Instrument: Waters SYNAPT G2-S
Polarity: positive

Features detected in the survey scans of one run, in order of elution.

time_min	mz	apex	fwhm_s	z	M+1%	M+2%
0.24	227.884	2.7e2	24	-	-	-
0.31	127.040	3.6e2	21	-	-	-
0.31	262.858	1.5e2	16	-	-	-
0.31	160.099	9.8e1	13	-	-	-
0.62	142.949	2.2e3	17	-	-	-
0.76	251.102	2.0e3	24	-	-	-
0.76	129.103	1.8e3	17	-	-	-
0.76	169.060	1.4e3	24	-	-	-
0.76	166.098	1.3e3	12	-	-	-
0.76	127.051	1.3e3	32	-	-	-
0.76	219.047	1.3e3	28	-	-	-
0.76	129.067	1.3e3	17	-	-	-
0.76	241.031	1.1e3	12	-	-	-
0.76	157.061	1.1e3	12	-	-	-
0.76	274.093	8.1e2	20	-	-	-
0.84	142.939	2.0e3	13	-	-	-
0.84	132.066	2.0e3	20	-	-	-
0.84	287.068	1.2e3	17	-	-	-
0.84	255.095	1.2e3	17	-	-	-
0.84	166.050	8.7e2	17	-	-	-
0.90	231.098	2.3e3	17	-	-	-
0.90	181.072	2.1e3	28	-	-	-
0.90	328.956	2.1e3	15	-	-	-
0.90	126.030	1.7e3	12	-	-	-
0.90	341.047	1.2e3	20	-	-	-
0.90	124.050	1.1e3	23	-	-	-
0.90	195.076	1.0e3	25	-	-	-
0.90	261.989	8.7e2	32	-	-	-
0.90	350.144	7.1e2	23	-	-	-
0.98	250.038	2.2e3	15	-	-	-
0.98	364.064	1.6e3	15	-	-	-
0.98	558.239	1.5e3	15	-	-	-
0.98	233.114	1.4e3	15	-	-	-
0.98	183.077	1.3e3	25	-	-	-
0.98	187.108	1.3e3	20	-	-	-
0.98	111.008	1.3e3	20	-	-	-
0.98	311.074	1.2e3	20	-	-	-
0.98	186.992	1.0e3	16	-	-	-
0.98	408.051	8.6e2	15	-	-	-
0.98	145.062	7.6e2	24	-	-	-
0.98	206.045	6.7e2	28	-	-	-
0.98	188.129	5.3e2	20	-	-	-
0.98	199.961	4.7e2	25	-	-	-
0.98	170.995	4.7e2	20	-	-	-
0.98	223.938	4.7e2	15	-	-	-
1.04	150.056	2.1e3	31	-	-	-
1.04	158.129	2.0e3	16	-	-	-
1.04	227.103	1.4e3	28	-	-	-
1.04	328.187	1.1e3	20	-	-	-
1.04	361.075	7.9e2	20	-	-	-
1.04	124.991	7.5e2	25	-	-	-
1.04	174.150	6.4e2	20	-	-	-
1.04	168.981	6.2e2	20	-	-	-
1.04	170.061	6.0e2	31	-	-	-
1.10	224.067	2.3e3	15	-	-	-
1.10	227.139	1.7e3	16	-	-	-
1.10	154.062	1.4e3	23	-	-	-
1.10	208.063	6.7e2	25	-	-	-
1.10	176.043	5.9e2	16	-	-	-
1.10	200.093	5.3e2	15	-	-	-
1.10	418.130	4.4e2	23	-	-	-
1.18	442.106	2.4e3	13	-	-	-
1.18	256.093	2.2e3	15	-	-	-
1.18	349.139	2.1e3	16	-	-	-
1.18	261.094	2.0e3	33	-	-	-
1.18	213.123	1.8e3	23	-	-	-
1.18	230.081	1.8e3	16	-	-	-
1.18	198.075	1.7e3	20	-	-	-
1.18	261.144	1.7e3	16	-	-	-
1.18	350.123	1.7e3	16	-	-	-
1.18	169.097	1.6e3	16	-	-	-
1.18	194.044	1.6e3	28	-	-	-
1.18	168.030	1.4e3	16	-	-	-
1.18	354.130	1.4e3	20	-	-	-
1.18	171.088	1.3e3	40	-	-	-
1.18	229.098	1.3e3	16	-	-	-
1.18	217.119	1.2e3	43	-	-	-
1.18	281.073	1.2e3	16	-	-	-
1.18	332.112	1.1e3	16	-	-	-
1.18	209.092	1.0e3	20	-	-	-
1.18	272.056	9.1e2	15	-	-	-
1.18	308.085	8.7e2	16	-	-	-
1.18	171.113	7.3e2	20	-	-	-
1.18	293.055	6.7e2	21	-	-	-
1.18	119.017	5.6e2	28	-	-	-
1.18	354.088	4.8e2	16	-	-	-
1.23	245.161	1.5e3	16	-	-	-
1.23	236.016	1.3e3	16	-	-	-
1.23	289.090	1.1e3	21	-	-	-
1.31	184.097	2.0e3	16	-	-	-
1.31	211.109	1.1e3	20	-	-	-
1.31	230.139	9.7e2	20	-	-	-
1.31	242.102	5.5e2	20	-	-	-
1.31	193.930	5.1e2	23	-	-	-
1.31	263.136	3.9e2	16	-	-	-
1.37	143.082	2.3e3	25	-	-	-
1.37	108.045	2.2e3	16	-	-	-
1.37	189.044	1.7e3	16	-	-	-
1.37	234.043	1.5e3	16	-	-	-
1.37	185.093	1.4e3	16	-	-	-
1.37	176.069	1.2e3	16	-	-	-
1.37	237.019	1.2e3	13	-	-	-
1.37	143.002	1.0e3	13	-	-	-
1.37	141.959	4.7e2	40	-	-	-
1.37	227.052	3.4e2	20	-	-	-
1.45	235.050	1.6e3	16	-	-	-
1.45	209.041	8.6e2	28	-	-	-
1.45	389.045	8.3e2	15	-	-	-
1.51	112.076	2.3e3	20	-	-	-
1.51	279.095	2.1e3	72	-	-	-
1.51	199.060	1.5e3	25	-	-	-
1.51	381.020	1.3e3	15	-	-	-
1.51	373.995	1.1e3	15	-	-	-
1.51	157.097	8.9e2	20	-	-	-
1.51	436.184	7.8e2	23	-	-	-
1.51	113.965	6.2e2	43	-	-	-
1.51	159.957	3.8e2	25	-	-	-
1.51	115.967	3.5e2	20	-	-	-
1.56	212.103	2.0e3	20	-	-	-
1.56	166.098	1.4e3	20	-	-	-
1.56	142.123	1.3e3	20	-	-	-
1.56	229.032	1.2e3	48	-	-	-
1.56	195.912	6.3e2	28	-	-	-
1.64	269.161	2.3e3	23	-	-	-
1.64	273.059	1.8e3	20	-	-	-
1.64	217.156	1.5e3	12	-	-	-
1.64	200.129	8.1e2	12	-	-	-
1.64	301.050	5.4e2	23	-	-	-
1.70	244.063	2.0e3	17	-	-	-
1.70	165.066	1.9e3	17	-	-	-
1.70	283.141	1.7e3	20	-	-	-
1.70	129.103	1.0e3	23	-	-	-
1.70	195.077	8.7e2	16	-	-	-
1.78	180.103	2.1e3	20	-	-	-
1.78	197.093	1.6e3	29	-	-	-
1.78	127.051	1.6e3	21	-	-	-
1.78	233.091	1.4e3	23	-	-	-
1.78	201.075	1.3e3	28	-	-	-
1.78	268.081	1.1e3	25	-	-	-
1.84	208.097	2.1e3	29	-	-	-
1.84	138.065	1.9e3	37	-	-	-
1.84	224.093	1.9e3	16	-	-	-
1.84	110.072	1.5e3	37	-	-	-
1.84	178.087	1.4e3	29	-	-	-
1.84	140.071	1.2e3	17	-	-	-
1.92	299.110	2.1e3	20	-	-	-
1.92	215.140	1.9e3	46	-	-	-
1.92	287.110	1.4e3	25	-	-	-
1.92	234.077	1.3e3	37	-	-	-
1.92	159.029	1.0e3	29	-	-	-
1.98	125.060	2.0e3	54	-	-	-
1.98	281.149	1.9e3	41	-	-	-
1.98	164.038	1.4e3	42	-	-	-
1.98	253.069	1.4e3	29	-	-	-
2.04	236.093	2.4e3	29	-	-	-
2.04	167.071	2.3e3	49	-	-	-
2.04	204.067	2.1e3	45	-	-	-
2.04	304.122	2.1e3	29	-	-	-
2.04	252.086	2.0e3	24	-	-	-
2.04	210.076	2.0e3	20	-	-	-
2.04	186.057	1.7e3	45	-	-	-
2.04	194.081	1.6e3	37	-	-	-
2.04	238.107	1.5e3	32	-	-	-
2.04	122.028	1.5e3	29	-	-	-
2.12	441.173	2.3e3	41	-	-	-
2.12	197.080	2.3e3	29	-	-	-
2.18	355.101	2.3e3	34	-	-	-
2.18	443.189	2.3e3	36	-	-	-
2.18	247.096	2.2e3	20	-	-	-
2.18	249.111	2.2e3	62	-	-	-
2.18	276.085	2.1e3	25	-	-	-
2.18	135.117	2.0e3	29	-	-	-
2.18	131.086	2.0e3	74	-	-	-
2.18	469.203	2.0e3	37	-	-	-
2.18	227.090	1.8e3	20	-	-	-
2.18	439.122	1.5e3	36	-	-	-
2.18	143.086	1.2e3	54	-	-	-
2.18	443.151	1.1e3	24	-	-	-
2.26	379.099	2.1e3	42	-	-	-
2.26	437.142	1.4e3	24	-	-	-
2.32	421.109	1.4e3	20	-	-	-
2.32	313.162	1.4e3	37	-	-	-
2.32	241.096	1.0e3	20	-	-	-
2.32	293.101	9.5e2	29	-	-	-
2.32	327.176	7.1e2	29	-	-	-
2.40	153.091	2.3e3	24	-	-	-
2.40	295.151	2.2e3	20	-	-	-
2.40	183.101	2.1e3	32	-	-	-
2.40	263.090	2.1e3	29	-	-	-
2.40	467.189	1.9e3	37	-	-	-
2.40	161.133	1.3e3	81	-	-	-
2.40	193.086	1.2e3	73	-	-	-
2.40	429.172	1.0e3	37	-	-	-
2.40	417.173	1.0e3	24	-	-	-
2.40	219.175	9.8e2	85	-	-	-
2.46	371.131	2.0e3	37	-	-	-
2.46	305.100	1.9e3	37	-	-	-
2.46	351.142	1.7e3	45	-	-	-
2.46	249.147	1.7e3	24	-	-	-
2.46	369.115	1.5e3	25	-	-	-
2.46	223.133	1.4e3	62	-	-	-
2.46	175.112	1.1e3	94	-	-	-
2.46	379.171	8.2e2	53	-	-	-
2.52	291.120	1.8e3	20	-	-	-
2.52	290.140	1.8e3	40	-	-	-
2.52	283.151	1.7e3	40	-	-	-
2.52	245.117	1.6e3	12	-	-	-
2.52	263.128	1.5e3	20	-	-	-
2.52	141.019	9.6e2	62	-	-	-
2.52	453.173	8.6e2	53	-	-	-
2.52	345.149	8.4e2	37	-	-	-
2.60	210.111	2.1e3	20	-	-	-
2.60	169.123	2.0e3	57	-	-	-
2.66	355.173	2.0e3	25	-	-	-
2.66	193.122	1.7e3	69	-	-	-
2.66	399.164	1.6e3	29	-	-	-
2.66	209.154	1.3e3	40	-	-	-
2.66	335.146	1.1e3	40	-	-	-
2.66	323.147	8.9e2	49	-	-	-
2.66	294.140	8.8e2	57	-	-	-
2.66	339.141	7.4e2	52	-	-	-
2.74	225.149	2.3e3	61	-	-	-
2.74	137.097	2.2e3	62	-	-	-
2.74	387.126	2.2e3	32	-	-	-
2.74	147.117	1.8e3	28	-	-	-
2.74	163.112	1.6e3	52	-	-	-
2.74	201.164	1.3e3	62	-	-	-
2.74	139.113	7.8e2	21	-	-	-
2.74	187.127	4.6e2	189	-	-	-
2.80	267.157	1.3e3	32	-	-	-
2.80	157.102	1.3e3	45	-	-	-
2.80	145.066	8.4e2	33	-	-	-
2.80	241.122	4.3e2	28	-	-	-
2.88	251.089	2.3e3	28	-	-	-
2.88	201.126	1.6e3	49	-	-	-
2.88	297.130	1.1e3	57	-	-	-
2.88	277.142	1.0e3	54	-	-	-
2.88	165.128	7.2e2	24	-	-	-
2.94	281.136	1.9e3	28	-	-	-
2.94	414.270	7.2e2	44	-	-	-
2.94	301.074	7.1e2	81	-	-	-
2.94	251.163	7.0e2	28	-	-	-
2.99	151.113	1.6e3	32	-	-	-
2.99	421.109	1.5e3	25	-	-	-
2.99	307.152	1.1e3	12	-	-	-
2.99	109.102	1.1e3	70	-	-	-
2.99	265.142	1.1e3	24	-	-	-
2.99	451.157	9.7e2	37	-	-	-
2.99	231.139	5.4e2	52	-	-	-
2.99	245.078	5.3e2	24	-	-	-
2.99	182.058	5.1e2	40	-	-	-
3.07	467.150	2.3e3	17	-	-	-
3.07	492.184	1.6e3	33	-	-	-
3.07	235.133	1.4e3	74	-	-	-
3.13	469.167	2.2e3	20	1	24	-
3.13	295.188	2.1e3	28	-	-	-
3.13	326.136	2.0e3	44	-	-	-
3.13	332.152	1.7e3	32	-	-	-
3.13	243.120	1.7e3	16	-	-	-
3.13	275.129	1.3e3	33	-	-	-
3.13	411.164	1.1e3	48	-	-	-
3.13	297.167	9.0e2	28	-	-	-
3.13	306.136	7.0e2	57	-	-	-
3.13	348.148	4.3e2	25	-	-	-
3.21	123.081	2.3e3	33	-	-	-
3.21	337.163	1.8e3	57	-	-	-
3.21	153.055	1.3e3	25	-	-	-
3.21	313.112	1.2e3	28	-	-	-
3.21	159.082	5.8e2	25	-	-	-
3.21	339.177	5.5e2	45	-	-	-
3.21	303.165	4.5e2	53	-	-	-
3.27	241.141	2.4e3	20	-	-	-
3.27	253.105	2.2e3	35	-	-	-
3.27	187.112	2.0e3	16	-	-	-
3.27	219.138	1.5e3	77	-	-	-
3.27	173.132	1.5e3	98	-	-	-
3.27	465.173	1.2e3	69	-	-	-
3.27	149.023	7.3e2	23	-	-	-
3.27	237.110	6.8e2	60	-	-	-
3.27	261.130	4.5e2	52	-	-	-
3.35	471.183	1.9e3	15	-	-	-
3.35	293.173	1.4e3	33	-	-	-
3.35	247.094	1.2e3	41	-	-	-
3.35	279.158	9.1e2	48	-	-	-
3.35	424.166	7.0e2	23	-	-	-
3.41	197.129	2.2e3	16	-	-	-
3.41	229.142	1.9e3	23	-	-	-
3.41	409.147	1.7e3	33	-	-	-
3.41	203.108	1.2e3	36	-	-	-
3.41	259.096	8.3e2	40	-	-	-
3.41	207.111	5.7e2	41	-	-	-
3.46	330.137	2.3e3	12	-	-	-
3.46	125.097	1.9e3	32	-	-	-
3.46	140.069	1.7e3	128	-	-	-
3.46	455.224	1.3e3	60	-	-	-
3.46	314.139	1.1e3	36	-	-	-
3.46	235.028	8.4e2	32	-	-	-
3.46	395.202	4.5e2	25	-	-	-
3.54	447.197	2.1e3	28	-	-	-
3.54	309.167	1.6e3	20	-	-	-
3.54	321.168	1.2e3	16	-	-	-
3.54	285.132	5.1e2	33	-	-	-
3.54	181.122	3.9e2	25	-	-	-
3.54	215.125	3.8e2	25	-	-	-
3.60	295.152	2.4e3	28	-	-	-
3.60	149.060	2.0e3	25	-	-	-
3.60	261.110	1.5e3	16	-	-	-
3.60	255.159	9.2e2	25	-	-	-
3.68	305.136	9.7e2	45	-	-	-
3.68	255.120	7.5e2	16	-	-	-
3.68	431.187	6.5e2	48	-	-	-
3.68	470.182	4.8e2	20	-	-	-
3.74	165.056	2.4e3	28	-	-	-
3.74	499.116	2.0e3	12	-	-	-
3.74	209.153	1.8e3	28	-	-	-
3.74	231.101	1.3e3	56	-	-	-
3.74	221.117	1.1e3	25	-	-	-
3.74	394.197	8.8e2	28	-	-	-
3.74	733.245	4.3e2	36	-	-	-
3.74	110.010	4.1e2	52	-	-	-
3.74	116.976	4.1e2	52	-	-	-
3.74	317.121	3.9e2	33	-	-	-
3.82	121.102	2.2e3	20	-	-	-
3.82	263.090	2.2e3	20	-	-	-
3.82	381.116	2.1e3	20	-	-	-
3.82	413.215	1.9e3	12	-	-	-
3.82	450.174	1.7e3	23	-	-	-
3.82	205.085	1.4e3	25	-	-	-
3.82	305.100	1.2e3	25	-	-	-
3.82	147.044	1.1e3	16	-	-	-
3.82	237.149	1.1e3	20	-	-	-
3.82	191.942	9.1e2	20	-	-	-
3.82	379.138	8.3e2	35	-	-	-
3.82	289.104	5.8e2	32	-	-	-
3.82	152.986	5.7e2	32	-	-	-
3.82	102.014	5.2e2	52	-	-	-
3.82	245.896	3.9e2	35	-	-	-
3.82	119.049	3.3e2	20	-	-	-
3.88	189.092	2.1e3	28	-	-	-
3.88	443.154	1.9e3	40	-	-	-
3.88	423.127	1.8e3	33	-	-	-
3.88	405.115	1.7e3	16	-	-	-
3.88	190.934	1.4e3	169	-	-	-
3.88	421.112	1.2e3	20	-	-	-
3.88	268.911	1.1e3	23	-	-	-
3.88	277.142	9.9e2	36	-	-	-
3.88	136.932	9.0e2	73	-	-	-
3.88	141.959	8.5e2	129	-	-	-
3.88	117.935	8.3e2	189	-	-	-
3.88	141.984	7.1e2	80	-	-	-
3.88	389.121	4.7e2	20	-	-	-
3.88	237.935	4.5e2	28	-	-	-
3.88	195.138	4.4e2	48	-	-	-
3.88	223.907	3.2e2	41	-	-	-
3.93	125.987	1.0e3	89	-	-	-
3.93	165.128	8.3e2	32	-	-	-
3.93	112.956	7.3e2	152	-	-	-
3.93	192.949	3.7e2	56	-	-	-
4.01	205.122	2.3e3	16	-	-	-
4.01	161.060	1.7e3	16	-	-	-
4.01	199.022	1.7e3	16	-	-	-
4.01	199.181	1.5e3	16	-	-	-
4.01	163.076	1.5e3	25	-	-	-
4.01	154.967	1.2e3	23	-	-	-
4.01	124.956	3.3e2	33	-	-	-
4.07	471.183	1.7e3	21	-	-	-
4.07	523.251	5.9e2	32	-	-	-
4.07	319.152	3.4e2	53	-	-	-
4.15	303.084	2.2e3	25	-	-	-
4.15	151.076	2.0e3	25	-	-	-
4.15	182.058	1.9e3	16	-	-	-
4.15	395.133	1.8e3	16	-	-	-
4.15	207.102	1.3e3	28	-	-	-
4.15	297.168	5.1e2	36	-	-	-
4.15	193.132	4.8e2	33	-	-	-
4.15	259.134	3.5e2	56	-	-	-
4.21	451.193	2.2e3	20	-	-	-
4.21	204.087	1.3e3	33	-	-	-
4.21	397.148	1.1e3	52	-	-	-
4.21	126.972	9.7e2	238	-	-	-
4.21	455.190	9.6e2	52	-	-	-
4.21	181.072	7.4e2	52	-	-	-
4.29	407.166	1.1e3	12	-	-	-
4.29	425.141	3.7e2	32	-	-	-
4.35	180.103	2.2e3	15	-	-	-
4.35	413.143	1.5e3	17	-	-	-
4.35	311.124	1.5e3	17	-	-	-
4.35	279.095	1.2e3	20	-	-	-
4.35	229.156	8.4e2	20	-	-	-
4.35	339.178	5.5e2	48	-	-	-
4.40	172.977	2.2e3	15	-	-	-
4.40	159.029	2.2e3	32	-	-	-
4.40	189.128	2.2e3	15	-	-	-
4.40	157.102	1.9e3	15	-	-	-
4.40	109.102	1.9e3	15	-	-	-
4.40	213.128	1.9e3	28	-	-	-
4.40	217.087	1.9e3	32	-	-	-
4.40	181.123	1.8e3	23	-	-	-
4.40	145.065	1.6e3	15	-	-	-
4.40	141.071	1.5e3	15	-	-	-
